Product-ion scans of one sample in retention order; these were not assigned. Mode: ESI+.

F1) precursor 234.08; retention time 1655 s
mz;rel_int
234.0764;89
212.8947;6
212.8542;7
193.1313;12
149.0603;11
144.9937;86
128.9539;100
112.0742;10
107.8654;6
88.0224;8
54.0599;6

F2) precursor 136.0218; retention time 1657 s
mz;rel_int
136.0222;100
104.8395;3
98.4919;3
62.9830;3

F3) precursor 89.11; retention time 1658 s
mz;rel_int
72.0818;100
72.0455;54
71.0695;6
70.0662;61
62.9571;1

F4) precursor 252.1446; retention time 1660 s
mz;rel_int
252.1451;100
132.1020;6
128.9540;2
116.9957;2
104.1079;44
98.9850;42
69.0345;2

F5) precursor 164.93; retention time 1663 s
mz;rel_int
164.9310;100
160.0462;14
154.9013;3
142.0356;56
119.0195;27
100.0154;3
72.0458;3
62.9829;16
61.9246;2

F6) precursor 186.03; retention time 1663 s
mz;rel_int
181.0297;95
163.0188;100
139.0184;3
130.9392;4
128.9545;7
88.0225;72
83.0867;8

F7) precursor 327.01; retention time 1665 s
mz;rel_int
251.0007;20
222.9854;3
174.9929;49
128.9543;5
98.9850;100

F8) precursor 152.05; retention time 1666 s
mz;rel_int
152.0479;100
125.8813;1
107.0863;1
77.0898;1
72.8884;1
59.0741;17
58.0663;15

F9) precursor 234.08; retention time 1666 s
mz;rel_int
234.0768;93
205.1224;23
179.1060;8
149.0601;7
144.9937;76
128.9543;100
126.1399;6
112.0741;13

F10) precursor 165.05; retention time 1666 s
mz;rel_int
165.0477;6
160.0467;12
145.1028;5
142.0356;100
119.0197;36
109.9138;6
87.0411;6
62.9828;24
50.9851;4

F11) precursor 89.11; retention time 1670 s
mz;rel_int
73.0851;1
72.0819;100
72.0455;54
71.0696;7
70.8821;2
70.0662;64
68.0506;2
53.0034;2

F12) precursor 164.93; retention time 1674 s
mz;rel_int
164.9310;100
162.0663;3
160.0458;7
142.0355;52
137.0298;6
124.0256;5
119.0197;15
90.9788;3
62.9829;16

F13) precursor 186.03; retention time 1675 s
mz;rel_int
181.0293;89
168.8213;3
163.0188;100
130.9386;4
130.9161;3
115.9146;3
88.0225;62
83.0863;6
69.0500;2

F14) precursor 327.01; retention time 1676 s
mz;rel_int
251.0005;13
174.9928;44
114.1460;2
98.9850;100
86.0400;2
73.8919;2

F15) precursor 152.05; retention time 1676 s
mz;rel_int
152.0479;100
133.1013;1
59.0741;19
58.0663;14

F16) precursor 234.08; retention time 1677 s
mz;rel_int
234.0769;76
219.1379;5
212.8415;6
205.1233;12
149.0600;11
144.9936;70
128.9541;100
112.0741;7
88.0225;6
57.0515;4

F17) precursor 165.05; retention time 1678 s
mz;rel_int
160.0453;10
142.0359;100
140.9011;6
137.0298;8
124.9176;6
119.0197;34
109.1027;5
68.9104;5
62.9828;33

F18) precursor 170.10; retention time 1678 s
mz;rel_int
170.0971;100
92.0505;2
89.0719;63
83.0866;5
72.0454;33

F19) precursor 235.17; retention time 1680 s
mz;rel_int
235.1700;100
199.1816;2
184.9867;2
179.1074;8
179.0489;2
144.9935;5
128.9543;45
57.0710;3

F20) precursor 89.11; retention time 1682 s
mz;rel_int
72.0819;100
72.0455;53
71.0696;7
70.0662;76

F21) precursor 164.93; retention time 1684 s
mz;rel_int
164.9306;100
160.0465;8
142.0354;68
137.0299;8
119.0197;16
112.9856;3
62.9828;19

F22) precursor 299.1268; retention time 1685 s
mz;rel_int
243.0646;25
235.8564;7
187.0019;100
183.0960;7
158.8229;5
130.9394;40

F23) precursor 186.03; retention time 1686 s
mz;rel_int
181.0294;88
163.0188;100
139.0192;4
128.9545;4
121.0089;3
90.8884;3
88.0224;59
83.0866;5
57.0711;3
54.0462;2

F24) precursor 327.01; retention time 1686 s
mz;rel_int
298.2936;3
251.0013;16
174.9927;55
128.9544;4
98.9850;100
98.0409;2

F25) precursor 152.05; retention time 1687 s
mz;rel_int
152.0478;100
130.9913;1
107.0860;1
89.0610;1
85.9971;1
60.9753;1
59.0741;19
58.0663;13

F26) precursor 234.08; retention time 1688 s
mz;rel_int
234.0761;90
212.8395;7
210.1359;6
205.1228;28
149.1936;5
144.9935;71
128.9543;100
112.0742;12
67.0833;5

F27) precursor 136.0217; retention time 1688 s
mz;rel_int
136.0220;100
81.8864;3
62.9828;3

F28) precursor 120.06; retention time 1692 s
mz;rel_int
120.0564;100
94.8867;2
91.0553;3
65.0396;4

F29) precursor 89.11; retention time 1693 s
mz;rel_int
72.0818;100
72.0455;51
71.0695;8
70.0662;76
68.0504;1
61.0612;1

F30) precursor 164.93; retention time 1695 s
mz;rel_int
164.9309;100
160.0462;4
142.0356;53
134.9460;3
124.0253;3
119.0197;16
77.9687;3
72.0452;4
62.9829;15

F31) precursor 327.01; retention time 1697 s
mz;rel_int
323.0923;3
290.9960;3
251.0005;16
246.7189;3
214.0453;3
204.2149;2
174.9929;45
98.9851;100
89.0074;2
78.1038;2
56.0157;2

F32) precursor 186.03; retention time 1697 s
mz;rel_int
182.0324;6
181.0295;99
163.0188;100
156.8459;3
144.0655;4
142.0699;3
97.0558;2
88.0225;71
83.0865;5
71.8914;3
63.9069;3

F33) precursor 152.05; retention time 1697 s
mz;rel_int
152.0479;100
116.0878;1
93.0708;1
89.0610;1
59.0741;18
58.0663;14

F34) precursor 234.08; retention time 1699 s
mz;rel_int
234.0772;63
205.1241;11
190.8096;6
177.0177;6
161.9238;5
149.0606;8
144.9935;71
128.9541;100
112.0739;12

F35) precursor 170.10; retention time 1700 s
mz;rel_int
170.0972;100
153.9136;2
93.0583;2
92.0505;2
89.0719;67
83.0866;4
72.0455;26
62.0692;2

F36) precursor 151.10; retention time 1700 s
mz;rel_int
95.9252;6
89.0608;23
88.1067;10
61.0308;6
59.0741;100
58.0664;68

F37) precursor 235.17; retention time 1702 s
mz;rel_int
235.1703;100
176.9775;3
161.0208;2
144.9935;11
128.9543;52
111.9292;2
94.0448;2
57.0708;3

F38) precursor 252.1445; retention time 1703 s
mz;rel_int
252.1451;100
241.9891;2
132.1026;8
104.1077;45
98.9851;39

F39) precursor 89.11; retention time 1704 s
mz;rel_int
72.0818;100
72.0454;57
71.0695;7
70.0662;64

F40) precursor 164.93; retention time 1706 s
mz;rel_int
164.9308;100
160.0458;6
142.0354;59
119.0197;23
112.0822;3
86.9032;3
85.0712;3
62.9827;16
62.0803;3
54.8972;3

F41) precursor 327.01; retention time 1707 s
mz;rel_int
309.3233;2
251.0011;13
180.8043;2
174.9929;45
127.9142;2
121.9935;2
98.9850;100

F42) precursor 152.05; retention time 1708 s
mz;rel_int
152.0480;100
123.0811;1
116.9849;1
88.1070;1
64.9161;1
59.0742;21
58.0663;12

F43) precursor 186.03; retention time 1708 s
mz;rel_int
181.0295;100
164.0208;3
163.0188;91
149.0280;3
139.0190;3
130.9391;4
128.9541;4
121.0868;2
121.0088;3
88.0224;52
83.0866;6

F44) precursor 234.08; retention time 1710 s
mz;rel_int
234.0772;100
205.1224;26
185.8814;7
145.1475;6
144.9935;68
128.9543;99
112.0740;12

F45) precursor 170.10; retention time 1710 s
mz;rel_int
170.0970;100
114.9623;3
93.0581;2
92.0502;3
89.0719;69
83.0866;9
81.9238;2
72.0454;33

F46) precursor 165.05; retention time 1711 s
mz;rel_int
160.0464;16
142.0355;100
137.0300;10
124.0256;8
119.0198;41
62.9829;16

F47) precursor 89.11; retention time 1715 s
mz;rel_int
72.0819;100
72.0455;56
71.0696;9
70.0662;70
68.0505;1

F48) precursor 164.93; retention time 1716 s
mz;rel_int
164.9308;100
160.0467;5
142.0357;61
119.0198;21
67.0819;3
62.9829;7
55.9978;3

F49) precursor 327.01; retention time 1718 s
mz;rel_int
327.0089;2
297.1224;3
251.0009;14
174.9931;46
105.9188;2
104.0070;2
98.9851;100
81.9056;2
62.8958;2

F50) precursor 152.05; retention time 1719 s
mz;rel_int
152.0480;100
93.0708;1
59.0741;19
58.0663;14
54.0622;1

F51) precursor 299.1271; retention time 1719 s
mz;rel_int
258.1613;5
243.0649;9
235.8873;6
187.0020;100
153.0135;11
139.1506;5
130.9391;43
57.0710;7
54.0031;4

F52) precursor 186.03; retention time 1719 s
mz;rel_int
181.0294;78
164.0233;2
163.0188;100
146.8489;2
130.9392;4
128.9545;4
94.9298;3
91.0849;2
91.0541;2
88.0225;52
83.0867;6
72.9199;2
52.9486;2

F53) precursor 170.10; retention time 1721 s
mz;rel_int
170.0970;100
114.9618;3
89.0719;71
83.0867;8
72.0455;32
71.0148;2
51.0586;2

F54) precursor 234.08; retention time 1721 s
mz;rel_int
234.0766;96
205.1230;11
179.1080;5
149.0607;10
144.9937;81
133.8921;5
128.9542;100
112.0740;12
105.8525;5

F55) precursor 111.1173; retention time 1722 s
mz;rel_int
95.0254;4
83.0613;14
69.0710;100
55.0554;28

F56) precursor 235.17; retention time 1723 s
mz;rel_int
235.1703;100
212.8553;4
194.9426;3
144.9931;4
128.9543;57
76.9555;2
69.0346;2
62.9099;2

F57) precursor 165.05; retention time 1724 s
mz;rel_int
160.0466;21
143.0361;8
142.0357;100
137.0304;7
129.8333;6
124.0250;7
119.0197;32
62.9829;21

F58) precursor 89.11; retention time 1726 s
mz;rel_int
77.0958;1
73.0853;2
72.0819;100
72.0455;59
71.0697;7
70.0662;72

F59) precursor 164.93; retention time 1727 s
mz;rel_int
164.9309;100
160.0462;8
142.0356;53
137.0301;3
119.0197;25
97.0479;3
65.0373;3
62.9828;21

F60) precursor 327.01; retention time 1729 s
mz;rel_int
251.0019;17
244.9321;2
174.9929;51
98.9851;100

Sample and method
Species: Pseudomonas_sp
Mass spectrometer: Q Exactive
Preparation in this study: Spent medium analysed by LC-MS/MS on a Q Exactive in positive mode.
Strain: URHB0015
Method: Q Exactive, positive mode, LC-MS/MS
Treatment: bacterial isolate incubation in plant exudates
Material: spent medium
Title: Avena isolates exudates uptake
MassIVE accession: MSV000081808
